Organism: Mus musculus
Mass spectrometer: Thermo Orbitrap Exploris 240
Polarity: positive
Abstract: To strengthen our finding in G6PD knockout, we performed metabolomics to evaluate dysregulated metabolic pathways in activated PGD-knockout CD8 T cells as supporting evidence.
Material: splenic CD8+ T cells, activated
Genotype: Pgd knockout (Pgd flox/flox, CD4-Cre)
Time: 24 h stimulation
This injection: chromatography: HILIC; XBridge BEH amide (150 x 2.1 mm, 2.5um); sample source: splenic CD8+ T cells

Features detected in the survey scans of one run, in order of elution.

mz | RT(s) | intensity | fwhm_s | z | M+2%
460.269 | 193 | 2.1e5 | 5 | 1 | -
382.200 | 193 | 7.3e4 | 12 | - | -
409.200 | 193 | 6.7e4 | 15 | - | -
708.513 | 193 | 5.0e4 | 6 | - | -
381.167 | 193 | 4.0e4 | 14 | - | -
202.143 | 193 | 3.7e4 | 21 | - | -
310.167 | 193 | 3.5e4 | 26 | - | -
225.159 | 193 | 3.5e4 | 10 | - | -
311.163 | 193 | 3.5e4 | 14 | - | -
223.144 | 194 | 8.0e4 | 10 | - | -
157.129 | 194 | 3.9e4 | 14 | - | -
157.140 | 195 | 1.0e5 | 4 | - | -
564.359 | 195 | 7.0e4 | 27 | 1 | -
608.385 | 196 | 4.8e4 | 18 | - | -
344.207 | 197 | 8.5e4 | 21 | - | -
520.332 | 198 | 9.1e4 | 38 | - | -
223.191 | 199 | 6.3e4 | 13 | - | -
168.149 | 199 | 4.3e4 | 14 | - | -
183.149 | 200 | 6.9e5 | 9 | 1 | -
201.160 | 200 | 4.2e5 | 15 | 1 | -
125.107 | 200 | 4.0e5 | 9 | - | -
167.154 | 200 | 4.0e5 | 9 | 1 | -
196.181 | 200 | 3.7e5 | 9 | 1 | -
159.149 | 200 | 3.2e5 | 13 | - | -
184.181 | 200 | 2.7e5 | 9 | 1 | -
143.118 | 200 | 2.1e5 | 9 | - | -
573.237 | 200 | 2.1e5 | 7 | 1 | -
153.138 | 200 | 2.1e5 | 9 | - | -
156.149 | 200 | 1.8e5 | 9 | - | -
158.117 | 200 | 1.4e5 | 25 | - | -
127.123 | 200 | 1.4e5 | 8 | - | -
140.107 | 200 | 1.1e5 | 29 | - | -
212.212 | 200 | 8.1e4 | 13 | - | -
170.128 | 200 | 7.8e4 | 9 | - | -
155.118 | 200 | 7.3e4 | 14 | - | -
372.259 | 200 | 6.1e4 | 25 | - | -
165.138 | 200 | 5.3e4 | 9 | - | -
154.134 | 200 | 5.3e4 | 13 | - | -
251.222 | 200 | 5.1e4 | 9 | - | -
208.180 | 200 | 5.0e4 | 17 | - | -
126.102 | 200 | 4.7e4 | 18 | - | -
296.046 | 200 | 4.6e4 | 9 | - | -
226.191 | 200 | 4.4e4 | 13 | - | -
198.160 | 200 | 3.6e4 | 7 | - | -
144.138 | 200 | 3.6e4 | 13 | - | -
141.102 | 200 | 3.5e4 | 12 | - | -
239.140 | 201 | 2.0e5 | 9 | - | -
141.138 | 201 | 1.4e5 | 9 | - | -
432.280 | 211 | 2.4e5 | 46 | - | -
476.306 | 211 | 1.4e5 | 44 | - | -
284.207 | 213 | 5.4e5 | 24 | - | -
328.233 | 213 | 2.2e5 | 25 | 1 | -
196.154 | 213 | 1.2e5 | 20 | - | -
344.261 | 217 | 1.5e5 | 20 | 1 | -
377.045 | 217 | 1.4e5 | 22 | 1 | -
372.293 | 217 | 8.7e4 | 18 | 1 | -
399.027 | 217 | 5.9e4 | 24 | - | -
625.215 | 218 | 4.1e4 | 20 | 1 | -
132.102 | 219 | 7.2e5 | 28 | - | -
176.074 | 219 | 4.8e5 | 6 | 1 | -
433.283 | 219 | 4.5e4 | 41 | - | -
393.019 | 219 | 4.0e4 | 21 | - | -
388.254 | 221 | 5.1e5 | 61 | - | -
354.185 | 221 | 5.3e4 | 7 | - | -
408.231 | 221 | 5.1e4 | 9 | - | -
332.112 | 221 | 3.6e4 | 9 | - | -
189.057 | 222 | 8.4e4 | 12 | - | -
724.528 | 222 | 4.6e4 | 7 | - | -
194.081 | 223 | 6.6e5 | 6 | 1 | -
133.086 | 223 | 3.5e5 | 22 | - | -
162.058 | 223 | 2.0e5 | 6 | - | -
305.157 | 223 | 9.6e4 | 14 | - | -
122.081 | 223 | 7.2e4 | 16 | - | -
290.123 | 223 | 6.8e4 | 52 | - | -
152.100 | 223 | 6.2e4 | 14 | - | -
769.557 | 223 | 5.6e4 | 10 | 1 | -
740.522 | 223 | 4.6e4 | 9 | - | -
759.014 | 223 | 4.4e4 | 12 | - | -
757.017 | 223 | 4.4e4 | 12 | - | -
755.020 | 223 | 3.6e4 | 11 | - | -
191.082 | 224 | 4.0e5 | 17 | - | -
281.095 | 224 | 3.5e5 | 9 | 1 | -
301.205 | 224 | 2.6e5 | 15 | 1 | -
713.067 | 224 | 2.2e5 | 6 | - | -
711.070 | 224 | 1.9e5 | 6 | - | -
261.131 | 224 | 1.7e5 | 12 | - | -
217.104 | 224 | 1.7e5 | 12 | - | -
715.064 | 224 | 1.6e5 | 6 | - | -
298.097 | 224 | 1.5e5 | 15 | 1 | -
212.149 | 224 | 1.1e5 | 12 | - | -
242.284 | 224 | 1.1e5 | 16 | 1 | -
173.078 | 224 | 1.1e5 | 14 | - | -
168.123 | 224 | 1.0e5 | 15 | - | -
157.083 | 224 | 9.9e4 | 17 | - | -
315.144 | 224 | 9.9e4 | 15 | 1 | -
717.061 | 224 | 9.4e4 | 6 | - | -
177.112 | 224 | 9.4e4 | 15 | - | -
709.073 | 224 | 8.9e4 | 6 | - | -
135.101 | 224 | 7.5e4 | 15 | - | -
188.128 | 224 | 7.1e4 | 16 | - | -
718.022 | 224 | 5.6e4 | 6 | - | -
175.086 | 224 | 5.0e4 | 15 | - | -
174.078 | 224 | 5.0e4 | 16 | - | -
211.107 | 224 | 4.5e4 | 14 | - | -
719.058 | 224 | 4.5e4 | 6 | - | -
716.025 | 224 | 4.4e4 | 6 | - | -
528.180 | 224 | 4.1e4 | 11 | - | -
720.019 | 224 | 4.1e4 | 6 | - | -
241.153 | 224 | 3.7e4 | 16 | - | -
466.175 | 224 | 3.6e4 | 17 | - | -
610.184 | 226 | 4.8e4 | 39 | 1 | -
624.236 | 226 | 3.5e4 | 32 | 1 | -
195.118 | 227 | 4.2e4 | 20 | - | -
201.236 | 227 | 4.0e4 | 20 | - | -
436.342 | 228 | 1.1e5 | 12 | 1 | -
400.121 | 228 | 5.9e4 | 9 | - | -
157.129 | 228 | 5.1e4 | 7 | - | -
138.066 | 229 | 6.2e4 | 31 | - | -
380.228 | 229 | 3.5e4 | 13 | - | -
196.181 | 231 | 5.9e5 | 9 | 1 | -
201.160 | 231 | 3.5e5 | 8 | 1 | 5
184.181 | 231 | 3.1e5 | 9 | 1 | -
159.149 | 231 | 3.1e5 | 9 | - | -
328.233 | 231 | 3.1e5 | 11 | 1 | -
196.154 | 231 | 2.3e5 | 12 | - | -
156.149 | 231 | 1.9e5 | 9 | - | -
212.212 | 231 | 1.1e5 | 9 | - | -
170.128 | 231 | 1.1e5 | 8 | - | -
372.259 | 231 | 9.2e4 | 12 | - | -
155.118 | 231 | 7.4e4 | 8 | - | -
165.138 | 231 | 7.3e4 | 9 | - | -
126.102 | 231 | 6.2e4 | 9 | - | -
226.191 | 231 | 5.4e4 | 9 | - | -
144.138 | 231 | 5.3e4 | 9 | - | -
168.149 | 231 | 5.2e4 | 10 | - | -
296.045 | 231 | 5.1e4 | 8 | - | -
141.102 | 231 | 5.0e4 | 9 | - | -
194.165 | 231 | 4.9e4 | 8 | - | -
180.149 | 231 | 4.8e4 | 9 | - | -
143.154 | 231 | 4.4e4 | 8 | - | -
291.165 | 231 | 4.3e4 | 5 | - | -
289.169 | 231 | 4.0e4 | 5 | - | -
254.222 | 231 | 3.5e4 | 6 | - | -
129.102 | 231 | 3.4e4 | 13 | - | -
167.154 | 232 | 7.0e5 | 9 | 1 | -
125.107 | 232 | 5.7e5 | 9 | - | -
153.139 | 232 | 3.7e5 | 8 | - | -
141.138 | 232 | 3.7e5 | 8 | - | -
158.117 | 232 | 2.7e5 | 9 | - | -
127.123 | 232 | 2.3e5 | 9 | - | -
143.118 | 232 | 2.3e5 | 9 | - | -
260.082 | 232 | 1.2e5 | 8 | - | -
223.191 | 232 | 9.9e4 | 9 | - | -
251.223 | 232 | 8.7e4 | 9 | - | -
208.180 | 232 | 8.4e4 | 9 | - | -
238.227 | 232 | 8.2e4 | 9 | - | -
154.134 | 232 | 6.2e4 | 9 | - | -
262.080 | 232 | 4.5e4 | 6 | - | -
130.966 | 232 | 4.1e4 | 20 | - | -
198.160 | 232 | 4.0e4 | 9 | - | -
199.144 | 232 | 3.8e4 | 9 | - | -
158.130 | 232 | 3.5e4 | 9 | - | -
127.099 | 232 | 3.4e4 | 5 | - | -
233.915 | 233 | 3.8e5 | 9 | - | -
288.253 | 233 | 2.0e5 | 35 | 1 | -
344.316 | 233 | 7.3e4 | 11 | 1 | -
186.008 | 233 | 7.0e4 | 9 | - | -
237.911 | 233 | 5.8e4 | 8 | - | -
512.415 | 233 | 4.8e4 | 24 | - | -
322.847 | 233 | 3.7e4 | 8 | - | -
670.273 | 233 | 3.3e4 | 9 | - | -
192.175 | 235 | 4.9e5 | 10 | - | -
235.913 | 235 | 3.3e5 | 9 | - | -
316.284 | 235 | 1.5e5 | 11 | 1 | -
577.164 | 235 | 1.1e5 | 5 | 1 | -
554.088 | 235 | 9.4e4 | 5 | - | -
522.122 | 235 | 6.9e4 | 10 | - | -
324.845 | 235 | 6.0e4 | 6 | - | -
137.107 | 235 | 5.9e4 | 9 | - | -
139.119 | 235 | 5.4e4 | 8 | - | -
147.091 | 235 | 5.3e4 | 20 | - | -
336.202 | 235 | 3.8e4 | 6 | - | -
274.941 | 235 | 3.4e4 | 8 | - | -
161.046 | 236 | 4.7e5 | 4 | - | -
357.088 | 236 | 4.5e5 | 4 | - | -
459.090 | 236 | 4.2e5 | 6 | - | -
291.116 | 236 | 2.7e5 | 7 | - | -
154.123 | 236 | 2.3e5 | 5 | - | -
148.039 | 236 | 1.5e5 | 22 | - | -
173.071 | 236 | 1.3e5 | 9 | - | -
246.152 | 236 | 1.2e5 | 5 | - | -
328.157 | 236 | 1.0e5 | 4 | - | -
175.123 | 236 | 7.7e4 | 39 | - | -
387.214 | 236 | 7.4e4 | 4 | - | -
482.405 | 236 | 7.3e4 | 39 | - | -
132.102 | 237 | 6.5e5 | 64 | - | -
367.132 | 237 | 6.4e5 | 4 | - | -
272.186 | 237 | 6.1e5 | 4 | - | -
393.159 | 237 | 6.1e5 | 5 | - | -
204.105 | 237 | 5.9e5 | 4 | - | -
